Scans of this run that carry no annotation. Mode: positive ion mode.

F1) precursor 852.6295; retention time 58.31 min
**MAJOR (> 25 %)** 711.685
**MINOR (≤ 25 %)** 184.014

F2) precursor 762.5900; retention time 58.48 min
**MAJOR (> 25 %)** 184.011 577.565
**MINOR (≤ 25 %)** 185.009 186.003 621.558

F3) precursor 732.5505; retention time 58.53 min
**MAJOR (> 25 %)** 184.037
**MINOR (≤ 25 %)** 341.309 364.258 392.298 393.300 420.330 591.577 714.646

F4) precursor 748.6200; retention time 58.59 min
**MAJOR (> 25 %)** 184.026 364.265
**MINOR (≤ 25 %)** 184.953 186.016 385.279 390.271 563.574 606.586 607.684 705.567 730.554

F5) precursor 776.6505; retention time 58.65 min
**MAJOR (> 25 %)** 184.029 392.278
**MINOR (≤ 25 %)** 185.021 385.280 387.275 390.278 577.551 591.583 635.629 733.565 758.588

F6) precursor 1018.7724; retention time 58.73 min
**MAJOR (> 25 %)** 533.835 854.981 882.804 923.253 933.626 1000.721
**MINOR (≤ 25 %)** 658.690 676.630 706.532 729.266 731.503 856.819 959.095 1006.823

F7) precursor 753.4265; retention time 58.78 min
**MAJOR (> 25 %)** 361.332 379.364 392.289 393.294 735.681 736.438
**MINOR (≤ 25 %)** 339.958 362.288 364.262 365.255 390.366 612.582 709.553 734.620

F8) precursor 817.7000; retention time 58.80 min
**MAJOR (> 25 %)** 184.015
**MINOR (≤ 25 %)** 185.011 186.001 798.750 799.748

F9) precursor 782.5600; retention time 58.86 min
**MAJOR (> 25 %)** 184.073
**MINOR (≤ 25 %)** 146.981 577.518 599.500

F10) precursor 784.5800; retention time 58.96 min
**MAJOR (> 25 %)** 184.037 392.305 724.585 725.565
**MINOR (≤ 25 %)** 184.918 390.278 393.352 446.351 448.447 599.594 600.604 601.563 643.631 766.684

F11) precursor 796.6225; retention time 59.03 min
**MAJOR (> 25 %)** 183.997 523.495 655.595 737.583
**MINOR (≤ 25 %)** 459.342 537.502 549.579 551.593 615.685 616.653 634.683 763.562 778.575 779.569

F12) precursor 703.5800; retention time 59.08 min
**MAJOR (> 25 %)** 184.002
**MINOR (≤ 25 %)** 339.324 340.269 364.227 365.240 685.583

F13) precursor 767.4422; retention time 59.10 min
**MAJOR (> 25 %)** 184.013 375.377 393.394 626.578 707.542 708.569 750.250
**MINOR (≤ 25 %)** 185.025 339.970 625.619 627.536 711.599 724.606 748.893

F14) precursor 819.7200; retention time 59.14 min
**MAJOR (> 25 %)** 183.988 184.995
**MINOR (≤ 25 %)** 185.981 463.194 464.223 481.220 634.608 760.559 761.551 800.782 801.723 802.699

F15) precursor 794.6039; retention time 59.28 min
**MAJOR (> 25 %)** 184.000 653.580 735.547
**MINOR (≤ 25 %)** 264.245 495.494 521.424 523.503 549.536 614.613 632.746 751.623 776.645 777.636 794.601

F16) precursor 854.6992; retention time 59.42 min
**MAJOR (> 25 %)** 184.016 713.693
**MINOR (≤ 25 %)** 184.908 655.643 712.700 794.692 795.619 796.653

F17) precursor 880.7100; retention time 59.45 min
**MAJOR (> 25 %)** 184.024 739.713
**MINOR (≤ 25 %)** 185.038 283.091 286.995 551.620 579.671 607.733 621.511 793.560 794.626 821.666 862.498 863.646

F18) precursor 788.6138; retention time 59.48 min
**MAJOR (> 25 %)** 184.022 603.549
**MINOR (≤ 25 %)** 184.956 392.263 393.276 394.265 647.666 770.792

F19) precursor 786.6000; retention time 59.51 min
**MAJOR (> 25 %)** 183.993 392.262 395.329
**MINOR (≤ 25 %)** 313.233 364.230 367.281 420.300 423.357 448.338 474.354 522.388 601.538 645.611 768.640

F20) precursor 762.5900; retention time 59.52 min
**MAJOR (> 25 %)** 184.035 577.544
**MINOR (≤ 25 %)** 185.021 186.011 621.607 762.579

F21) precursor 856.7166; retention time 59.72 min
**MAJOR (> 25 %)** 184.036 715.717 797.697 838.771
**MINOR (≤ 25 %)** 185.002 676.763 694.761 769.540 770.569 791.673 796.727 798.598 821.542 856.720

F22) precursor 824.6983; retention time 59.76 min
**MAJOR (> 25 %)** 549.509 551.484
**MINOR (≤ 25 %)** 183.990 525.443 553.477 579.486 625.567 639.581 644.651 683.630 765.601 766.636 781.596 807.706

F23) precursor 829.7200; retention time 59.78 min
**MAJOR (> 25 %)** 184.001 688.673
**MINOR (≤ 25 %)** 184.984 630.582 771.591 811.760

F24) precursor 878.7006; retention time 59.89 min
**MAJOR (> 25 %)** 184.073 878.704
**MINOR (≤ 25 %)** 125.000

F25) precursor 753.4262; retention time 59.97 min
**MAJOR (> 25 %)** 361.301 362.262 379.368 392.289 393.303 735.680
**MINOR (≤ 25 %)** 340.032 364.282 365.248 389.301 390.307 612.581 710.549 736.495

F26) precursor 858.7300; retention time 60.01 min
**MAJOR (> 25 %)** 184.021 840.725
**MINOR (≤ 25 %)** 185.013 282.988 474.399 577.569 599.561 673.609 674.639 717.719 771.588 799.634 815.651 816.677

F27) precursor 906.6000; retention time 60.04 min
**MAJOR (> 25 %)** 355.017 429.056
**MINOR (≤ 25 %)** 184.083 221.011 266.923 280.989 324.981 340.971 503.090 651.165 889.141

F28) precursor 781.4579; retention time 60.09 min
**MAJOR (> 25 %)** 389.379 407.376
**MINOR (≤ 25 %)** 184.016 339.931 392.276 393.269 640.583 656.647 657.651 721.548 722.503 762.704 763.713 764.443

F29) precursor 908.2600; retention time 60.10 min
**MAJOR (> 25 %)** 340.983 355.062 357.035 429.089 430.089 431.071
**MINOR (≤ 25 %)** 280.986 342.066 342.965 356.033 505.133 648.654 890.490 891.352

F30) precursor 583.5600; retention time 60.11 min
**MAJOR (> 25 %)** 298.310 299.313 311.294 312.297
**MINOR (≤ 25 %)** 102.091 270.278 316.320 317.324

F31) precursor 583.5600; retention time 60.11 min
**MAJOR (> 25 %)** 298.294 299.288 311.283 312.281
**MINOR (≤ 25 %)** 270.299 272.309 313.284 565.521

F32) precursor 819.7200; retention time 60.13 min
**MAJOR (> 25 %)** 183.993
**MINOR (≤ 25 %)** 184.995 185.996 463.197 634.610 673.715 678.651 695.690 759.574 760.579 800.746 801.740 802.576

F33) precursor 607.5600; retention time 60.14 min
**MAJOR (> 25 %)** 267.245 551.340
**MINOR (≤ 25 %)** 137.078 151.106 165.109 239.205 249.219 265.240 266.262 295.369 323.324 325.392 495.313 589.668

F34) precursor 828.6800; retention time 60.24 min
**MAJOR (> 25 %)** 184.002 629.575 687.671
**MINOR (≤ 25 %)** 184.902 575.454 576.466 628.581 643.585 645.529 666.667 769.532 810.072 810.736 811.538

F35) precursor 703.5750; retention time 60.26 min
**MAJOR (> 25 %)** 183.998
**MINOR (≤ 25 %)** 184.901 339.323 340.241 364.238 365.270 685.593

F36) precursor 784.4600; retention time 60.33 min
**MAJOR (> 25 %)** 184.001 390.380 408.412 724.532 725.528 767.534
**MINOR (≤ 25 %)** 341.955 391.409 392.369 407.374 409.409 410.413 600.514 766.685

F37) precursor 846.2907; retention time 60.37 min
**MAJOR (> 25 %)** 149.045 184.073 221.084 225.042 239.094 281.050 295.102 299.061
**MINOR (≤ 25 %)** 167.055 185.077 209.011 227.022 355.069 369.121

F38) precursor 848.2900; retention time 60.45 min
**MAJOR (> 25 %)** 149.045 167.055 184.073 221.084 225.043 239.095 299.062
**MINOR (≤ 25 %)** 222.015 222.086 223.082 227.039 281.051 300.061 301.057

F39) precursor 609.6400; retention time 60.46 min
**MAJOR (> 25 %)** 268.299 269.303 340.357 341.360
**MINOR (≤ 25 %)** 95.085 97.101 111.117 286.310 287.314 591.625

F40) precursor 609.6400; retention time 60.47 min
**MAJOR (> 25 %)** 591.665
**MINOR (≤ 25 %)** 268.272 269.278 286.289 287.253 340.338 341.325 355.058 590.720 592.753

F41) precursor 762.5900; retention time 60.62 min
**MAJOR (> 25 %)** 184.023 577.557
**MINOR (≤ 25 %)** 185.003 186.023 621.678

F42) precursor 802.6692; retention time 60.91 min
**MAJOR (> 25 %)** 184.028 661.677
**MINOR (≤ 25 %)** 184.912 603.590 617.643 743.642 759.661 784.785

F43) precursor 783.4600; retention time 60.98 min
**MAJOR (> 25 %)** 184.010 723.535 724.552
**MINOR (≤ 25 %)** 389.467 391.466 407.416 408.486 409.496 599.527 600.560 629.702 642.608 765.894 766.560

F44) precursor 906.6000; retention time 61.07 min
**MAJOR (> 25 %)** 184.040 765.817 847.752
**MINOR (≤ 25 %)** 355.070 429.120 553.547 594.675 605.664 646.610 770.763 819.583 821.748 888.728 889.789

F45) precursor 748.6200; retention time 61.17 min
**MAJOR (> 25 %)** 184.017 364.245 385.259
**MINOR (≤ 25 %)** 184.934 186.027 359.272 390.249 563.558 605.685 606.650 607.610 705.549 730.524

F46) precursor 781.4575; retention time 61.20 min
**MAJOR (> 25 %)** 389.395 407.423
**MINOR (≤ 25 %)** 184.030 339.977 392.330 393.279 420.409 640.631 656.644 657.774 721.539 722.538 763.800 764.516

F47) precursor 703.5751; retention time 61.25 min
**MAJOR (> 25 %)** 184.017
**MINOR (≤ 25 %)** 184.783 339.286 340.358 364.241 365.270 685.616

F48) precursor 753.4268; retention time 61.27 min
**MAJOR (> 25 %)** 361.280 362.264 379.378 392.275 393.283 735.615
**MINOR (≤ 25 %)** 364.245 365.310 390.295 612.545 697.586 709.553 710.529 736.431

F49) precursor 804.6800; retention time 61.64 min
**MAJOR (> 25 %)** 184.018 605.578
**MINOR (≤ 25 %)** 185.078 385.284 420.373 533.524 619.594 621.548 663.762 745.561 746.520 761.698 786.635 787.614

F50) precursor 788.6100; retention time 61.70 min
**MAJOR (> 25 %)** 183.998 603.558
**MINOR (≤ 25 %)** 184.999 647.647 729.556 770.528

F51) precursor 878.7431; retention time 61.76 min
**MAJOR (> 25 %)** 579.499 603.567
**MINOR (≤ 25 %)** 580.275 604.192 819.676 861.103 861.763 878.743

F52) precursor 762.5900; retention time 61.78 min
**MAJOR (> 25 %)** 184.012 577.549 621.661
**MINOR (≤ 25 %)** 184.998 186.005 744.365 745.590

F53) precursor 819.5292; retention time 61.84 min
**MAJOR (> 25 %)** 184.027 463.386 634.622
**MINOR (≤ 25 %)** 185.042 445.476 548.649 673.759 678.764 695.694 759.570 760.636 800.790 801.731 802.590

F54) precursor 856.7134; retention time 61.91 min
**MAJOR (> 25 %)** 184.008
**MINOR (≤ 25 %)** 184.890 281.124 575.493 592.493 599.602 601.447 715.704 769.535 770.603 796.645 797.590 838.880 839.729

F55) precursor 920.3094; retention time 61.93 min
**MAJOR (> 25 %)** 221.008 280.998 295.017 369.088 903.137
**MINOR (≤ 25 %)** 190.929 206.948 224.934 248.964 265.035 443.158 517.125 784.722 861.667

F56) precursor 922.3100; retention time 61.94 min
**MAJOR (> 25 %)** 206.963 221.040 222.023 281.042 295.082 296.077 297.106 369.138 370.108 371.071 905.291
**MINOR (≤ 25 %)** 223.074 282.067 282.972

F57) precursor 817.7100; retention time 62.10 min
**MAJOR (> 25 %)** 183.999
**MINOR (≤ 25 %)** 184.983 235.967 505.318 631.670 632.625 676.660 758.549 759.560 799.672 800.602 801.608

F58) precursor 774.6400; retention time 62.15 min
**MAJOR (> 25 %)** 184.010
**MINOR (≤ 25 %)** 185.044 385.269 390.270 589.562 633.574 731.536 732.614 756.590

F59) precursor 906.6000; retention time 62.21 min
**MAJOR (> 25 %)** 184.018 605.673
**MINOR (≤ 25 %)** 283.204 429.201 594.522 607.650 646.534 770.700 819.552 821.592 846.964 847.813 888.720 889.853

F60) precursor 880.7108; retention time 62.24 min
**MAJOR (> 25 %)** 184.008 579.548 605.583 621.508 739.723 821.721
**MINOR (≤ 25 %)** 578.544 580.638 581.575 604.686 607.572 793.635 862.807 863.701

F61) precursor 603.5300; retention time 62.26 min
**MAJOR (> 25 %)** 265.224 341.289
**MINOR (≤ 25 %)** 135.106 149.057 245.250 247.236 263.235 267.212 319.293 321.262 339.324 529.574 547.598 585.576

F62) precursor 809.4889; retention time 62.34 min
**MAJOR (> 25 %)** 417.403 435.418
**MINOR (≤ 25 %)** 184.005 339.939 537.479 625.509 749.532 750.519 791.726 792.461

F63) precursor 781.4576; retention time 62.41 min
**MAJOR (> 25 %)** 389.416 392.338 407.438 640.642 721.531 722.638 764.524
**MINOR (≤ 25 %)** 184.071 393.361 420.385 627.596 656.782 746.679 763.694

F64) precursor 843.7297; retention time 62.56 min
**MAJOR (> 25 %)** 184.056 825.762
**MINOR (≤ 25 %)** 459.310 505.273 506.289 658.754 784.722 826.636 843.732

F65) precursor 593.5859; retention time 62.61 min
**MAJOR (> 25 %)** 141.117 155.102 169.150 197.188 211.199 239.204 281.241 297.306 309.304 319.338 337.303 575.597 585.079 593.591

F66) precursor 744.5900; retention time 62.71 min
**MAJOR (> 25 %)** 184.018 603.565
**MINOR (≤ 25 %)** 462.328 473.340 474.402 480.414 504.439 714.656 726.560 727.505

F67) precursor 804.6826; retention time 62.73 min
**MAJOR (> 25 %)** 184.041 605.619
**MINOR (≤ 25 %)** 420.317 507.542 533.505 547.513 619.543 621.630 663.660 745.612 746.621 786.639 787.636 804.685

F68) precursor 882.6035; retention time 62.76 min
**MAJOR (> 25 %)** 184.014 283.005 622.543 795.538
**MINOR (≤ 25 %)** 286.996 306.000 600.675 741.790 797.619 822.791 823.692 847.567 864.194 865.015

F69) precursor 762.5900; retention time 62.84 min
**MAJOR (> 25 %)** 184.013 577.570
**MINOR (≤ 25 %)** 185.007 186.002 621.617 744.614

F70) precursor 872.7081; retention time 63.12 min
**MAJOR (> 25 %)** 184.037
**MINOR (≤ 25 %)** 235.985 573.520 575.593 599.665 601.543 608.594 687.752 757.701 771.579 785.576 813.785 854.636 855.826

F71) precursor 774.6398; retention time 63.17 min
**MAJOR (> 25 %)** 184.017
**MINOR (≤ 25 %)** 184.941 385.246 390.261 589.669 633.615 731.538 732.575 756.692 774.648

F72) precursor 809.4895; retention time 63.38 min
**MAJOR (> 25 %)** 183.990 417.425 435.412 749.522
**MINOR (≤ 25 %)** 339.940 535.466 536.535 537.498 538.524 625.628 684.696 750.531 790.954 792.315

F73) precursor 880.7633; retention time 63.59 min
**MAJOR (> 25 %)** 579.474 605.577
**MINOR (≤ 25 %)** 183.999 553.479 581.506 606.278 607.520 621.524 863.662

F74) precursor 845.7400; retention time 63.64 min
**MAJOR (> 25 %)** 184.003
**MINOR (≤ 25 %)** 184.995 235.988 459.261 505.337 507.323 574.619 585.550 660.630 704.712 719.665 731.525 827.772 828.706

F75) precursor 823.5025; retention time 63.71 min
**MAJOR (> 25 %)** 184.020 431.489 449.449 549.636 550.565 551.540 552.607
**MINOR (≤ 25 %)** 523.519 524.565 577.615 763.650 764.631 805.770 806.725

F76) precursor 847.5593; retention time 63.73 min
**MAJOR (> 25 %)** 184.035 491.521 662.697
**MINOR (≤ 25 %)** 184.966 236.033 322.075 549.605 575.566 576.646 747.646 787.668 828.676 829.662 830.548

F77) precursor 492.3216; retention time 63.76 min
**MAJOR (> 25 %)** 95.086 104.134 122.095 126.827 321.685 379.172 380.163 436.226

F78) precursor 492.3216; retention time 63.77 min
**MAJOR (> 25 %)** 475.333
**MINOR (≤ 25 %)** 419.313 435.215 436.301 470.226 473.558 474.501 475.981 483.330

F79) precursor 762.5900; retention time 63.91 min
**MAJOR (> 25 %)** 184.008 577.551
**MINOR (≤ 25 %)** 185.003 186.002 378.318 621.648 744.473

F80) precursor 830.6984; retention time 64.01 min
**MAJOR (> 25 %)** 184.006 689.689
**MINOR (≤ 25 %)** 521.496 559.547 573.509 575.599 631.655 645.610 668.703 705.636 771.512 772.579 812.472 813.684

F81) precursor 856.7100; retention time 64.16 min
**MAJOR (> 25 %)** 184.034 581.575
**MINOR (≤ 25 %)** 537.518 547.607 554.569 555.520 580.592 715.772 769.640 770.628 797.633 838.866 839.796 856.706

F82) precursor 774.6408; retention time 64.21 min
**MAJOR (> 25 %)** 184.043
**MINOR (≤ 25 %)** 185.137 385.236 390.276 589.565 633.684 731.501 732.482 756.576 757.631

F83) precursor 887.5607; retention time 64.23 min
**MAJOR (> 25 %)** 184.073 283.018
**MINOR (≤ 25 %)** 185.077 265.008 341.305 605.547 627.534

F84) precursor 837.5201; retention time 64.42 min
**MAJOR (> 25 %)** 445.482 463.488
**MINOR (≤ 25 %)** 339.996 464.249 652.593 819.832 820.519

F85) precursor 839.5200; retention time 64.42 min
**MAJOR (> 25 %)** 445.456 446.502 447.528 463.483 464.507 465.512 654.593 822.487
**MINOR (≤ 25 %)** 340.086 564.582 566.587 658.890 779.711 780.796

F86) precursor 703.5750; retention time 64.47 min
**MAJOR (> 25 %)** 184.021
**MINOR (≤ 25 %)** 339.276 340.316 364.238 365.240 685.602

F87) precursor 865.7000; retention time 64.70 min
**MAJOR (> 25 %)** 197.080 198.084 865.696
**MINOR (≤ 25 %)** 95.085 109.101 123.116 147.117 149.132 161.132 184.074 199.086 289.086 509.200 682.647

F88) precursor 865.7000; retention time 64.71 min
**MAJOR (> 25 %)** 197.017 198.097 578.541 669.667 780.614 783.649 806.669 833.685 834.755 847.657 848.659
**MINOR (≤ 25 %)** 463.391 509.352 755.657

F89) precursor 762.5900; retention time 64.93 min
**MAJOR (> 25 %)** 184.013 577.530
**MINOR (≤ 25 %)** 185.011 185.996 378.323 621.650

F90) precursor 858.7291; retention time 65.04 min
**MAJOR (> 25 %)** 184.028 282.988
**MINOR (≤ 25 %)** 184.947 536.663 561.501 577.577 599.577 673.577 717.761 771.585 772.622 799.657 840.867 841.802

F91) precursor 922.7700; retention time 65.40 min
**MAJOR (> 25 %)** 575.542 576.539 577.548 905.824
**MINOR (≤ 25 %)** 311.206 312.234 622.547 623.563 625.624 649.544 650.630 651.543 863.714 887.870

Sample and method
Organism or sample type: Homo sapiens
Acquired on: LTQ Orbitrap Velos
Preparation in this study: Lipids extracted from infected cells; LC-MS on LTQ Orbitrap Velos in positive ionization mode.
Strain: 2B4
Time: 0 h post-infection
Treatment: mock infection
Dose: MOI 5
Material: cells
Method: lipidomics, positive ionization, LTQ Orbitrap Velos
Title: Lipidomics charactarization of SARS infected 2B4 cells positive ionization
